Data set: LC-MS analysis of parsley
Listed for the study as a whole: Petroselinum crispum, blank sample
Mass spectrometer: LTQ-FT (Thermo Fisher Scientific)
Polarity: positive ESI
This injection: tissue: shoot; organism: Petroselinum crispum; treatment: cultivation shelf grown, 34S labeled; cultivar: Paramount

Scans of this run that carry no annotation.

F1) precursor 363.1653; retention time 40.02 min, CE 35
Ion m/z;Rel. Int.
182.9939;13.9
184.0485;11.3
185.0261;1.7
200.8560;6.9
201.9748;6.3
327.2635;1.1
328.3309;2.4
346.1137;100.0
355.0539;1.8

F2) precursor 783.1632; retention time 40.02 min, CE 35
Ion m/z;Rel. Int.
287.0512;19.8
288.1240;15.1
329.1473;6.4
330.1617;4.0
517.2109;3.4
518.2480;9.2
535.1639;36.3
536.1608;100.0
537.2070;17.3
560.2697;4.7
577.1464;2.8
578.1186;5.8
766.0969;7.4
767.2308;3.7

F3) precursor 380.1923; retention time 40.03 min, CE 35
Ion m/z;Rel. Int.
173.0308;9.6
217.9968;21.1
286.0833;6.8
291.0774;9.6
304.2894;14.2
320.0768;13.1
347.6674;6.2
353.2869;9.1
361.0085;15.1
362.2182;100.0
362.9413;73.6
365.1193;6.2
365.8332;9.6
371.0764;23.9

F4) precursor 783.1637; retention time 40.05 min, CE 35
Ion m/z;Rel. Int.
287.1242;29.1
329.2261;4.8
395.2072;1.1
449.2067;2.6
499.1924;1.2
517.1915;7.1
535.1478;100.0
559.1334;2.7
577.2082;3.8
747.2220;1.6
765.2737;3.5

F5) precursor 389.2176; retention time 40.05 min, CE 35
Ion m/z;Rel. Int.
164.1792;7.6
183.0515;10.5
191.0168;10.3
192.1936;14.1
209.0999;59.3
210.1155;100.0
227.9511;45.3
286.2701;10.8
327.2828;9.9
345.0292;22.1
353.9856;7.8
372.0724;96.0
373.1341;8.8
376.9344;8.7

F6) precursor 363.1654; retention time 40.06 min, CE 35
Ion m/z;Rel. Int.
155.0518;2.4
166.0098;1.5
183.0599;12.2
183.9344;11.6
200.9382;9.7
202.0034;7.8
328.2924;5.1
346.2275;100.0
355.1541;1.5

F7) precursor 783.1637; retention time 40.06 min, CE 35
Ion m/z;Rel. Int.
287.1065;22.8
288.1406;19.3
329.2388;5.2
330.2300;5.4
517.4121;4.7
518.2203;8.9
535.3138;61.0
536.1845;100.0
537.1976;16.0
560.2629;3.0
577.2155;3.4
578.1829;8.0
766.1219;9.2
767.1356;3.1

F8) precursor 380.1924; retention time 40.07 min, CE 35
Ion m/z;Rel. Int.
166.1667;6.2
173.1425;6.6
218.1895;6.4
264.9794;8.1
299.3070;6.3
316.7148;4.8
336.2911;5.5
344.1042;4.4
345.2552;5.9
357.3608;10.3
362.2644;100.0
363.1136;45.4
365.8194;31.8
370.9319;34.7

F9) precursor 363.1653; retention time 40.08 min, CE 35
Ion m/z;Rel. Int.
165.8890;2.0
182.9286;16.1
183.8433;10.7
200.8549;10.7
201.8946;10.0
231.9096;1.7
242.0624;1.8
274.0204;1.9
318.2888;2.5
326.9749;5.0
328.2538;2.6
346.2395;100.0
346.9810;3.1
355.3576;1.7

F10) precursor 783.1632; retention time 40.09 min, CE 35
Ion m/z;Rel. Int.
287.0821;22.4
288.1617;17.1
329.1763;4.2
330.2248;4.1
517.2057;3.8
518.2505;7.7
535.1787;43.7
536.1874;100.0
537.2214;13.4
560.2704;2.6
577.1426;1.9
578.2460;6.1
748.1389;3.5
766.1732;7.9

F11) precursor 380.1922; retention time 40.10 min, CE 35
Ion m/z;Rel. Int.
154.9768;6.5
173.1519;12.9
258.2636;6.0
280.1456;9.5
282.3226;9.7
299.0991;11.2
320.1045;9.5
344.9788;18.0
348.2353;6.5
352.2885;24.5
356.7845;17.8
358.0179;13.7
363.2063;100.0
365.8902;16.1

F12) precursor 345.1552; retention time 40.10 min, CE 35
Ion m/z;Rel. Int.
109.0041;6.4
121.0320;1.4
126.9284;2.1
137.0412;16.5
155.0423;5.2
165.0081;48.8
182.9631;40.6
200.9279;3.7
273.1356;1.6
291.1143;1.9
301.1588;3.5
309.1321;6.2
327.2115;100.0

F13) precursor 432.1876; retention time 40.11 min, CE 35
Ion m/z;Rel. Int.
149.0062;34.4
248.7757;17.0
269.1799;26.5
343.0632;55.2
361.3044;21.6
367.2921;40.9
371.3754;22.6
379.1277;26.7
386.4733;26.0
387.8888;28.2
413.4564;100.0
414.3642;89.8
415.3083;42.5
423.2027;28.4

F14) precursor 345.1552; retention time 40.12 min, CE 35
Ion m/z;Rel. Int.
108.9191;6.7
121.0066;1.3
126.9819;1.9
137.0074;16.8
155.0520;6.6
165.0021;48.4
182.9245;40.6
200.9726;4.0
291.0871;2.2
301.2535;4.0
309.2281;7.2
327.1072;100.0

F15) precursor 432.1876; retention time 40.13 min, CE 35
Ion m/z;Rel. Int.
149.1888;15.8
249.0455;25.9
283.9902;13.4
300.2011;14.2
343.2650;23.9
361.0030;13.8
378.7703;53.4
387.7854;24.7
388.3914;13.6
396.8488;14.8
413.3990;29.1
414.2792;100.0
415.2609;20.0
423.7486;16.2

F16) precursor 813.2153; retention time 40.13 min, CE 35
Ion m/z;Rel. Int.
271.1716;63.8
433.1176;87.8
519.2147;10.6
547.2867;1.1
565.1418;10.1
595.2274;10.2
637.2930;8.1
651.1711;9.4
663.3253;4.4
681.2524;100.0
727.2307;15.1
769.2827;2.4
794.5237;1.3
795.3851;4.0

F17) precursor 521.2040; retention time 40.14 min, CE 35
Ion m/z;Rel. Int.
255.2417;9.5
273.0337;25.6
286.9019;8.7
344.3690;18.0
345.3785;63.9
346.1483;12.4
375.4191;8.8
398.4831;19.9
447.4340;10.3
458.2702;8.8
463.2357;8.8
477.2065;17.3
491.4330;8.8
503.3442;100.0

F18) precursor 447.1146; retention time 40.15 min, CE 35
Ion m/z;Rel. Int.
171.0978;29.5
285.1441;25.4
299.2459;27.4
312.2736;31.7
324.1758;81.2
345.2323;33.8
377.3819;65.9
381.2715;63.1
384.9746;66.8
391.0631;31.7
401.2203;40.2
403.4525;47.7
417.1904;31.7
429.3352;100.0

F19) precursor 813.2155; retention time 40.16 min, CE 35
Ion m/z;Rel. Int.
271.0563;65.6
433.1624;96.6
475.1370;1.0
519.2151;9.5
565.1819;9.2
595.1771;9.6
637.1438;7.3
651.2140;7.3
663.0621;3.9
681.2169;100.0
727.2436;12.5
769.2290;3.0
795.2514;4.1

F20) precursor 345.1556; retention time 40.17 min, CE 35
Ion m/z;Rel. Int.
108.9780;5.7
121.1117;1.4
127.0345;1.7
136.9490;16.4
144.9575;1.1
154.9824;4.6
164.9970;44.4
182.9487;37.2
200.9844;3.6
291.1508;2.8
301.1994;9.1
309.0873;8.7
327.1573;100.0

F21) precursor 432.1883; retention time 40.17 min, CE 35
Ion m/z;Rel. Int.
149.1059;40.8
269.1147;43.8
284.0928;39.4
307.3663;27.2
308.2452;28.4
361.2550;45.6
368.3546;29.6
378.2310;23.5
378.9745;44.4
388.3257;29.7
395.2204;30.1
414.3080;100.0
415.4539;23.4
423.0454;58.8

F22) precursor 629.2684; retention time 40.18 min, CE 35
Ion m/z;Rel. Int.
289.1476;13.5
290.2735;18.5
305.1776;11.5
307.0865;20.4
417.3994;20.4
435.1241;66.6
447.2300;12.4
453.1205;100.0
465.1201;77.1
482.8359;56.3
496.3447;22.9
584.0926;18.4
593.0633;28.6
611.3112;86.5

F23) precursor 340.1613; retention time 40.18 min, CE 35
Ion m/z;Rel. Int.
104.8833;2.9
126.8777;2.5
231.0050;28.7
248.9070;12.4
266.1491;1.8
287.0358;19.6
304.3421;10.0
305.0055;100.0
321.2451;1.2
322.0992;4.4

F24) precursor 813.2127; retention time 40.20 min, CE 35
Ion m/z;Rel. Int.
271.0777;63.7
433.1563;85.8
475.2476;1.4
519.2271;8.8
565.2174;7.2
595.2709;12.2
637.2175;7.4
651.3176;7.2
663.2617;4.0
681.1685;100.0
727.1337;11.4
769.1900;3.1
795.2415;3.6

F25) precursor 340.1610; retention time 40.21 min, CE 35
Ion m/z;Rel. Int.
104.9009;3.0
126.8850;3.2
207.1535;1.1
231.0515;24.3
248.8772;11.7
266.1825;1.4
287.1283;16.3
304.9229;100.0
321.2247;1.5
322.2737;3.0

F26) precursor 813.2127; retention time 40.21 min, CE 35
Ion m/z;Rel. Int.
271.1175;61.0
272.1915;4.2
433.1675;87.3
434.1458;9.2
519.1509;8.7
565.1760;11.0
595.1383;9.3
637.2415;6.9
651.2188;7.4
681.1680;100.0
682.2663;13.7
727.1756;13.4
769.1763;3.8
795.1735;3.5

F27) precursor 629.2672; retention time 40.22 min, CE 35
Ion m/z;Rel. Int.
431.2083;15.9
435.1783;72.5
453.1719;70.1
465.0894;59.5
466.8044;10.7
482.9509;25.0
496.3572;17.7
567.3975;14.3
574.8878;11.8
584.6165;18.6
585.5464;25.0
593.0662;34.4
610.1756;20.6
611.0698;100.0

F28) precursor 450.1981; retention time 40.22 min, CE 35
Ion m/z;Rel. Int.
242.1066;6.0
252.9527;10.0
270.8247;10.7
288.1924;12.3
299.2216;7.9
300.9214;21.9
343.3842;8.9
354.1735;6.0
380.6913;7.1
397.2048;7.8
414.2272;6.0
432.3415;100.0
435.4132;7.8
440.7684;16.1

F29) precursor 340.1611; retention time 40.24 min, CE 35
Ion m/z;Rel. Int.
104.9130;3.3
126.8950;3.1
207.1176;3.1
230.9419;29.4
248.9836;9.8
266.0802;1.5
287.0753;18.0
304.8708;100.0
321.2032;1.3
322.2392;1.9

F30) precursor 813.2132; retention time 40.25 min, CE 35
Ion m/z;Rel. Int.
271.1120;59.7
272.1346;3.8
433.1709;82.5
434.2175;6.5
519.1848;9.7
565.2139;16.7
595.1690;9.4
637.1993;6.9
651.2346;7.4
681.1838;100.0
682.2585;11.7
727.1351;13.0
769.2156;3.2
795.3185;3.2

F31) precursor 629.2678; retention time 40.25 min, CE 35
Ion m/z;Rel. Int.
289.0817;23.9
305.1804;11.0
417.2642;24.8
434.4569;35.9
435.1613;93.3
447.1889;14.1
453.1237;86.8
464.9944;65.2
466.4390;11.1
467.9504;13.0
482.9022;100.0
496.2784;24.2
593.0770;17.5
611.0931;87.9

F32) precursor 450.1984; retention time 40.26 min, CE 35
Ion m/z;Rel. Int.
162.9864;30.0
181.0298;74.3
204.9336;31.5
217.0866;29.7
229.2244;33.6
259.0729;33.4
270.7411;30.0
294.9563;26.8
300.9946;100.0
396.4022;37.3
404.4601;29.1
406.2749;42.8
432.2881;86.5
441.8541;31.2

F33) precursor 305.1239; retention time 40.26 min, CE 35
Ion m/z;Rel. Int.
99.0102;8.0
127.0322;7.0
160.9533;16.1
184.0503;27.0
203.1201;45.9
221.0720;7.9
231.0959;19.5
245.1727;20.5
259.0901;10.2
263.1277;25.6
269.2253;10.2
277.1986;8.1
286.2270;10.0
287.2057;100.0

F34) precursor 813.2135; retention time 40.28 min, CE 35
Ion m/z;Rel. Int.
271.1263;61.5
317.2377;3.2
433.2005;84.1
434.2379;6.0
519.2119;8.5
547.1987;2.5
565.2090;35.6
595.1651;8.6
637.1860;7.7
651.2714;7.6
681.1862;100.0
682.1927;8.6
727.1523;13.1
795.2075;4.8

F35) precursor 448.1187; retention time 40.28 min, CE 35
Ion m/z;Rel. Int.
139.0735;23.1
163.0159;64.4
181.0113;35.5
235.1369;17.8
246.2729;16.5
270.8933;81.8
294.1205;14.3
295.0868;26.2
300.9131;100.0
362.4048;14.0
365.1730;16.3
378.4205;14.1
432.3062;67.3
432.9883;18.7

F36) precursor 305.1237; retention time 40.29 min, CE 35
Ion m/z;Rel. Int.
98.9991;14.8
104.8461;7.9
121.9556;7.4
161.0519;31.1
184.0720;47.3
203.0667;52.2
221.0727;13.5
231.0766;21.4
245.1785;11.1
263.1323;31.5
269.1841;10.2
286.1417;19.2
287.1725;100.0
296.2255;6.8

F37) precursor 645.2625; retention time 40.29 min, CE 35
Ion m/z;Rel. Int.
394.0219;9.5
397.3745;15.0
422.1912;8.9
422.9741;8.1
464.2437;12.6
483.2113;10.9
570.9984;15.5
601.2198;32.8
615.3898;16.8
626.5424;41.2
627.3990;100.0
630.8859;10.0
633.8321;14.7
635.4747;9.0

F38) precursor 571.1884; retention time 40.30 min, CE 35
Ion m/z;Rel. Int.
262.1511;61.0
375.2775;78.0
408.7048;15.8
444.2786;29.9
519.3875;29.5
520.4722;28.2
524.0091;34.9
527.1520;33.5
528.2628;68.7
533.0427;29.6
552.2586;98.4
553.3904;79.6
561.3879;21.2
562.1577;100.0

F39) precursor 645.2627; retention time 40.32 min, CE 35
Ion m/z;Rel. Int.
450.7947;24.1
482.6508;40.3
544.2076;20.5
553.1142;56.3
559.3090;60.9
571.0047;60.7
584.4363;26.5
591.0098;53.3
600.8903;100.0
601.5151;63.8
603.8906;26.5
609.2504;19.8
626.7516;69.2
627.4702;71.1

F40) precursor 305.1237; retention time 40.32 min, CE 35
Ion m/z;Rel. Int.
98.9473;9.8
142.0140;11.4
160.9534;31.9
176.8466;10.0
184.0547;42.7
191.1450;8.8
203.0185;74.9
245.1174;35.0
263.2566;43.0
269.1963;14.6
275.1371;16.5
277.1533;10.9
286.2828;18.4
287.1762;100.0

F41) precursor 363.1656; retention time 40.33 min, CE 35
Ion m/z;Rel. Int.
108.9360;1.1
155.0355;2.5
183.0237;22.2
200.9158;14.4
319.3749;1.8
327.3393;3.3
345.1601;100.0

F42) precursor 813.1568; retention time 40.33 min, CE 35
Ion m/z;Rel. Int.
271.0799;71.7
317.1362;13.7
359.2513;4.7
433.1321;99.3
519.1689;10.5
547.2401;6.8
565.1810;83.0
595.0977;11.2
607.2261;4.9
637.2786;9.3
651.2838;8.1
681.2117;100.0
727.1225;12.7
795.2428;6.1

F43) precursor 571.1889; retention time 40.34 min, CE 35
Ion m/z;Rel. Int.
245.0290;19.5
262.0648;85.4
323.2452;18.1
375.2303;50.5
444.3193;36.8
519.4432;38.2
522.3050;28.7
523.6198;22.4
527.5278;26.4
533.1793;29.5
552.2775;45.3
553.2762;58.9
561.7430;100.0
562.5613;29.9

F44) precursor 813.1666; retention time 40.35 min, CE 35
Ion m/z;Rel. Int.
271.1108;56.3
317.2028;16.3
359.2565;6.8
433.1602;82.6
519.1750;8.6
547.3160;8.0
565.1483;100.0
595.2056;10.9
607.1958;4.7
637.2394;7.9
651.1918;6.8
681.1772;85.4
727.2178;11.8
795.3040;7.0

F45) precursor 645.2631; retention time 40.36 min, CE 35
Ion m/z;Rel. Int.
447.1585;15.3
469.4255;21.7
482.2039;23.7
483.3400;46.0
493.3702;18.0
512.5046;16.2
526.6425;29.1
553.1794;77.3
559.1821;61.7
582.4678;16.1
601.2904;53.2
625.9518;17.8
626.5522;42.1
627.3110;100.0

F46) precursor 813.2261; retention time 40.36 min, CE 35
Ion m/z;Rel. Int.
271.1362;33.9
317.1658;17.2
359.1682;5.5
433.1716;45.2
519.2696;5.7
547.1833;8.0
565.1523;100.0
595.2408;7.1
607.2314;5.4
637.2267;4.8
651.2259;3.9
681.1990;51.6
727.1921;6.8
795.1846;6.8

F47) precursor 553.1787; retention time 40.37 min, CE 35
Ion m/z;Rel. Int.
364.4073;11.7
377.1141;47.5
387.3152;10.1
408.3679;10.6
461.1461;18.3
479.1761;18.1
490.9246;8.4
507.2318;12.3
509.3734;8.0
517.0868;36.9
523.4395;8.9
534.5843;87.3
535.3558;100.0
544.5308;10.9

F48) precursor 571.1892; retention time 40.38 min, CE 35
Ion m/z;Rel. Int.
245.1973;14.8
262.1673;100.0
291.1076;12.2
375.1712;45.0
444.3408;21.0
519.4370;55.0
522.1953;25.9
523.6857;16.1
527.3267;30.4
532.9988;16.9
552.3425;19.9
553.2559;29.9
561.5930;87.6
562.3678;19.3

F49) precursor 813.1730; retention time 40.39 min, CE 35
Ion m/z;Rel. Int.
271.1224;25.7
317.1476;17.1
359.2073;6.0
433.2515;35.8
519.2587;3.4
547.2249;7.7
565.1425;100.0
589.1957;3.8
595.2271;4.6
607.1968;5.5
651.2969;2.9
681.1940;36.0
727.2035;5.1
795.1400;7.5

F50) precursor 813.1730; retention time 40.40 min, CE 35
Ion m/z;Rel. Int.
271.1302;16.1
317.1707;12.1
359.2262;4.2
433.1750;22.3
519.2632;2.3
547.2774;7.3
565.1697;100.0
589.2374;3.1
595.1490;2.7
607.1207;5.7
651.1937;2.3
681.2132;25.7
727.2543;3.8
795.1512;6.6

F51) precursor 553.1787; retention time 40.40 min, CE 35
Ion m/z;Rel. Int.
339.0793;8.7
353.3033;10.4
364.2458;14.4
377.1949;45.0
381.3569;19.9
433.2804;9.7
442.9426;6.6
460.8398;17.9
487.2849;9.1
492.2913;12.0
509.3510;9.0
522.1365;6.9
534.2437;36.1
535.2791;100.0

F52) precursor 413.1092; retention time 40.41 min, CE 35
Ion m/z;Rel. Int.
165.0934;7.0
204.9685;17.1
220.1686;7.7
239.0865;9.4
243.0477;9.4
251.1303;7.6
276.8800;8.3
340.0803;7.6
350.2540;36.4
369.3691;66.7
370.1061;8.9
376.1057;22.5
394.1756;100.0
395.1594;67.0

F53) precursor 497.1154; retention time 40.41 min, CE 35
Ion m/z;Rel. Int.
252.1318;10.2
270.1203;16.0
271.3388;9.1
288.2044;49.5
289.2538;22.9
314.2370;7.9
332.2371;31.3
333.2345;14.1
442.9680;10.6
452.1583;100.0
453.2426;55.2
461.0780;17.4
478.1919;7.2
479.0910;38.1

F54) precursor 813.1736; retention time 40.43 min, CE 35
Ion m/z;Rel. Int.
271.2084;11.4
317.2288;15.3
359.2420;5.2
433.1642;14.8
479.1437;2.1
547.1776;8.1
565.1611;100.0
589.2519;3.3
595.2289;2.1
607.0956;4.9
681.1855;16.2
727.2307;2.4
777.2604;1.9
795.1932;5.8

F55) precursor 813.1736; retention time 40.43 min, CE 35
Ion m/z;Rel. Int.
271.1285;7.2
317.1187;12.4
359.2434;4.3
433.1856;10.6
479.2283;1.7
547.2147;7.2
565.1547;100.0
589.2438;3.2
595.2316;1.4
607.1834;5.8
681.1793;11.5
727.2120;2.4
777.2117;2.3
795.1376;6.8

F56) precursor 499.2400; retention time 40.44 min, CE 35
Ion m/z;Rel. Int.
285.2901;10.4
313.3429;14.2
321.1313;24.9
323.1074;11.1
331.2815;100.0
332.2578;34.3
337.2737;9.8
338.9348;23.5
340.2719;10.7
349.6511;11.1
375.4606;12.1
418.1606;9.8
481.3405;63.2
482.3661;27.9

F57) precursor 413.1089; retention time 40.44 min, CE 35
Ion m/z;Rel. Int.
164.9268;11.9
225.8474;12.6
244.2741;16.9
301.1665;22.2
313.8723;16.0
346.2885;12.7
349.9920;16.2
351.2588;21.2
366.1705;17.1
367.3446;20.4
368.3214;64.9
369.1846;39.6
394.3445;100.0
395.2495;63.9

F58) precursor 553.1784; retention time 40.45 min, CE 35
Ion m/z;Rel. Int.
364.1460;19.9
377.2359;74.6
423.0280;7.9
443.2175;16.3
478.6770;12.9
493.1131;12.6
509.2195;14.4
516.3714;9.3
517.3242;8.9
523.0347;32.4
534.1187;34.2
535.1564;100.0
535.8096;8.3
540.3657;7.8

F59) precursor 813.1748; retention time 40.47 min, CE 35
Ion m/z;Rel. Int.
271.1472;4.7
302.1419;1.0
317.1583;13.4
359.2729;4.6
433.2515;6.4
479.2195;1.8
529.2964;1.1
547.1910;7.0
565.1592;100.0
589.2580;3.2
607.1980;5.4
681.2041;7.8
777.2470;2.0
795.1401;5.7

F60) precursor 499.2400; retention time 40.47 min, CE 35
Ion m/z;Rel. Int.
265.0168;10.3
321.1477;25.6
322.9872;17.8
331.2299;100.0
332.2133;37.2
354.9604;12.1
413.1955;10.9
454.6658;53.5
455.3506;20.5
463.2182;18.5
480.5399;29.5
481.4266;68.2
482.5864;10.9
491.0154;11.6

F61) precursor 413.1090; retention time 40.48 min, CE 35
Ion m/z;Rel. Int.
164.1109;17.3
205.0455;22.1
213.0323;13.5
225.1477;18.6
271.3029;12.8
282.7319;20.6
301.3512;15.1
339.9399;15.1
368.2733;22.7
369.3882;34.9
376.8481;11.0
381.0509;20.6
394.2185;100.0
395.2741;63.3

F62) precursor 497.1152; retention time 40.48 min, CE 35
Ion m/z;Rel. Int.
234.1357;2.5
252.2241;7.4
253.1769;2.7
270.1875;26.6
271.2816;11.4
288.1393;43.0
289.2342;19.5
314.2058;8.5
332.1744;40.5
333.2498;11.3
452.1554;100.0
453.2004;46.9
478.4342;6.5
479.3223;12.6

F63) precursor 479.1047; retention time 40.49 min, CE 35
Ion m/z;Rel. Int.
181.0675;1.3
231.0331;4.7
295.2852;1.6
317.1375;24.5
319.3541;1.5
357.1053;1.2
375.1750;1.6
386.7192;1.3
433.1783;1.3
434.3396;4.9
435.3485;1.8
443.2995;11.1
449.1739;1.3
461.2157;100.0

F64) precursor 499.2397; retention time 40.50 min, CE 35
Ion m/z;Rel. Int.
160.9133;32.3
280.1633;12.0
320.6961;10.6
331.2048;63.3
332.2562;33.4
338.8624;28.4
347.1551;13.9
360.9129;12.1
435.2528;17.9
454.2603;20.5
455.2224;43.1
464.3130;16.8
481.4456;100.0
482.4809;27.7

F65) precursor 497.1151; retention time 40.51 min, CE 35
Ion m/z;Rel. Int.
234.1546;4.9
252.1754;11.2
253.2116;3.0
270.2507;26.1
271.1843;9.4
288.1208;54.7
289.2567;17.2
314.1920;7.9
332.1364;36.3
333.2161;11.3
452.1700;100.0
453.3065;58.2
478.8183;4.9
479.4192;3.7

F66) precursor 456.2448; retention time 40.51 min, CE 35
Ion m/z;Rel. Int.
145.0639;100.0
276.7199;18.4
294.2766;5.3
306.0400;19.4
306.8179;25.5
341.2539;3.0
348.0984;2.2
411.2667;3.0
412.2850;8.6
413.2092;4.2
437.2796;3.9
438.2737;29.7
438.8816;12.2
447.2980;5.1

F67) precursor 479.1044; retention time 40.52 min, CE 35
Ion m/z;Rel. Int.
259.1959;2.8
273.0135;2.5
302.3607;2.3
317.2377;35.2
329.1813;3.2
350.2585;3.5
397.0857;2.8
434.4402;15.6
443.0566;15.2
457.4439;2.5
460.6930;53.6
461.3282;100.0
462.1784;6.9
469.9054;3.0

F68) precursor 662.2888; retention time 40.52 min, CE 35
Ion m/z;Rel. Int.
447.0186;19.7
454.5456;19.7
459.4470;16.7
499.3093;18.5
500.4695;48.2
587.5106;30.2
594.5845;42.3
596.4430;21.7
607.3385;23.9
617.9403;63.7
618.5916;23.9
629.2244;27.6
643.7052;92.4
644.4236;100.0

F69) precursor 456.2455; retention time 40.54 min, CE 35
Ion m/z;Rel. Int.
145.0606;100.0
190.0625;2.4
247.3029;1.8
276.7767;15.8
294.1061;2.0
306.1692;4.4
306.7755;6.2
353.2697;1.8
411.1386;4.0
412.3543;9.2
413.5053;3.9
438.5379;36.4
439.5359;2.8
447.5006;3.0

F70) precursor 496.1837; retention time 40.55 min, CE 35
Ion m/z;Rel. Int.
186.0845;1.9
188.0145;1.2
204.0417;1.2
234.1784;3.4
252.2157;10.0
270.1646;29.5
288.2285;53.6
314.1255;5.8
332.2161;31.8
452.2362;100.0
478.2964;2.9

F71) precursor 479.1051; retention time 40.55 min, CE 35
Ion m/z;Rel. Int.
231.0895;3.2
293.1048;3.3
303.3625;6.7
317.2426;42.7
346.1621;7.6
347.1630;6.2
357.4095;3.4
413.0973;2.8
417.3034;3.6
432.8567;13.8
435.3620;6.3
443.2303;10.3
460.5120;29.7
461.2438;100.0

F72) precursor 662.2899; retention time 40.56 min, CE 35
Ion m/z;Rel. Int.
396.2409;17.3
447.4666;22.5
499.5230;46.5
500.2505;21.7
529.3687;27.2
580.1599;17.0
587.7581;14.8
589.5438;20.4
592.7800;26.2
621.5030;23.7
629.4066;27.5
643.7000;100.0
644.4658;63.9
649.8547;22.0

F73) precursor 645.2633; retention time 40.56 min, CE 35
Ion m/z;Rel. Int.
268.1379;14.0
288.1610;25.9
332.4042;7.4
482.2709;8.1
491.8788;7.4
527.7520;8.5
531.2463;7.4
553.9164;16.2
556.3276;7.4
579.4029;11.3
598.4885;11.5
616.4382;64.6
627.4401;11.4
628.4241;100.0

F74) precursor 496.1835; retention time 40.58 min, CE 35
Ion m/z;Rel. Int.
186.0783;1.8
188.1419;1.1
192.0385;1.1
204.1357;1.9
234.1857;3.8
252.0994;9.3
270.1853;28.2
288.1325;50.7
314.1079;7.4
332.2288;27.3
452.2460;100.0
478.3771;1.7

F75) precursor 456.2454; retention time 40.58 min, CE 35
Ion m/z;Rel. Int.
145.0881;100.0
294.2216;2.5
306.2645;8.0
306.8737;10.2
325.3908;4.5
336.2405;3.2
389.3080;4.2
411.3402;6.1
412.3072;7.7
413.2416;2.9
437.0921;2.3
438.5209;41.5
439.4202;4.7
447.2027;12.2

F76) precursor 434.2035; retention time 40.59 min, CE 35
Ion m/z;Rel. Int.
132.8549;10.1
189.1219;20.6
201.0675;22.1
207.0517;11.1
218.9416;21.6
241.1382;11.3
254.8273;72.9
259.2341;17.1
285.0102;100.0
294.9302;98.0
397.3480;7.6
415.3959;15.4
416.3691;21.0
417.0605;16.6

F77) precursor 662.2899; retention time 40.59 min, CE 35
Ion m/z;Rel. Int.
339.1403;21.1
409.0880;25.2
455.7156;34.0
481.4522;60.8
486.2762;19.8
500.2901;37.0
530.3055;25.2
595.4760;23.9
618.2580;36.8
619.1553;44.2
643.3821;23.9
644.3729;100.0
647.0574;50.0
651.1171;49.6

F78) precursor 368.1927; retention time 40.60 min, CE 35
Ion m/z;Rel. Int.
114.1185;8.1
215.2033;10.0
222.0631;9.0
281.1512;12.9
282.0052;9.1
304.2437;16.8
305.2150;18.4
317.2430;48.1
320.3723;8.1
332.9642;9.0
336.2462;11.0
349.3242;31.7
350.3053;100.0
353.2132;15.7

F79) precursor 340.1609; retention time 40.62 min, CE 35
Ion m/z;Rel. Int.
104.9389;3.8
126.9514;2.3
207.0335;58.7
230.9492;27.6
249.1210;8.6
266.1422;1.1
287.1396;14.6
304.8867;100.0

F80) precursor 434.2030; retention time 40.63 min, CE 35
Ion m/z;Rel. Int.
133.0094;10.3
150.0237;8.0
162.9482;9.1
189.0775;22.0
201.0629;13.8
219.0184;18.3
236.9744;9.2
254.9256;57.4
258.2245;8.5
258.9384;54.2
285.0002;80.0
294.9177;100.0
302.1253;8.3
415.2402;12.8

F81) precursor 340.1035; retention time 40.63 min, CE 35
Ion m/z;Rel. Int.
104.9428;3.2
126.9748;3.9
146.9734;1.3
207.0359;78.5
231.0252;32.7
248.9725;14.5
266.0484;1.7
287.1166;20.8
304.3787;16.2
304.9817;100.0
321.1643;1.1
322.2575;1.3

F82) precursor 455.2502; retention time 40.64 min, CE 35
Ion m/z;Rel. Int.
200.8323;3.6
289.1292;4.6
295.1280;3.9
301.0655;5.4
309.3549;5.4
323.1707;21.8
382.2120;3.4
389.2575;10.2
409.4614;8.4
411.2128;100.0
419.3816;6.2
436.7145;7.5
437.3242;37.0
438.1207;3.8

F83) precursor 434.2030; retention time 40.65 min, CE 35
Ion m/z;Rel. Int.
132.9192;13.7
162.9132;8.7
189.0066;30.9
201.1141;23.8
219.0895;23.2
241.0185;10.3
254.9841;80.3
258.8481;70.3
284.9012;100.0
295.0680;84.8
302.2677;12.9
415.2373;13.3
416.2807;17.2
416.9103;18.8

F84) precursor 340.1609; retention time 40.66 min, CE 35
Ion m/z;Rel. Int.
104.9684;3.7
126.9692;3.6
146.9994;2.0
207.0693;95.0
230.9433;30.6
248.2003;2.4
249.0388;11.8
266.0791;1.7
287.0908;18.2
304.2809;9.8
304.9478;100.0
321.1248;1.4
322.1449;2.1

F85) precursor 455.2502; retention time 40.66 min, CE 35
Ion m/z;Rel. Int.
142.8553;4.5
206.9084;5.6
289.0778;4.4
323.2162;37.0
333.2303;3.3
339.1723;3.0
369.4038;5.4
373.1276;3.4
409.1359;3.2
411.2907;100.0
419.1586;5.1
426.2491;2.6
437.1315;44.4
445.8456;4.5

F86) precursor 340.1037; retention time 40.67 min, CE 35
Ion m/z;Rel. Int.
104.9512;3.0
126.9867;3.1
147.0178;4.6
207.0247;100.0
230.9295;26.5
237.0676;1.0
249.0733;10.1
266.0997;1.7
287.1215;15.3
304.8750;92.7
321.2101;1.8
322.2764;1.3

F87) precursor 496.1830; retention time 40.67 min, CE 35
Ion m/z;Rel. Int.
188.0059;3.0
234.2045;3.5
252.1484;11.5
253.1490;4.8
270.1612;26.9
271.2174;11.0
288.1565;52.4
289.2431;22.2
314.1425;6.8
332.2054;36.0
333.2407;13.4
452.2262;100.0
453.2923;71.9
479.3367;4.6

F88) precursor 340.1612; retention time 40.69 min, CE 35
Ion m/z;Rel. Int.
104.9369;1.9
126.9587;1.6
147.0003;4.0
147.9707;1.0
207.0334;100.0
230.9801;17.0
249.1035;5.6
266.0729;1.1
287.1515;9.8
304.8533;60.3
321.1375;1.2
322.2073;1.6

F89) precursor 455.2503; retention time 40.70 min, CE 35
Ion m/z;Rel. Int.
235.0781;3.0
247.2756;6.5
297.1763;3.7
309.2326;3.7
323.2274;28.5
369.3325;5.7
371.2952;3.9
389.1744;7.6
394.9945;11.0
409.6537;2.8
411.2801;100.0
427.4660;4.4
436.0640;2.7
437.2822;25.4

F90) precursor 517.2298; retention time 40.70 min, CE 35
Ion m/z;Rel. Int.
223.2150;8.7
335.0748;7.5
345.2321;6.8
355.2706;8.4
365.2508;13.0
366.9954;13.1
385.2044;100.0
427.3975;8.6
436.7939;6.4
459.4569;8.2
467.7553;9.2
473.2443;26.1
499.3593;48.4
508.6780;17.0

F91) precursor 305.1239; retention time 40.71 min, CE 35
Ion m/z;Rel. Int.
150.1985;3.7
153.0436;4.3
177.0240;7.8
203.0471;18.1
230.8808;11.1
242.1846;4.0
258.8645;5.0
263.8456;15.6
277.1628;19.3
281.2251;3.7
287.1929;100.0
287.9292;4.9
289.9035;4.3
296.1501;7.4
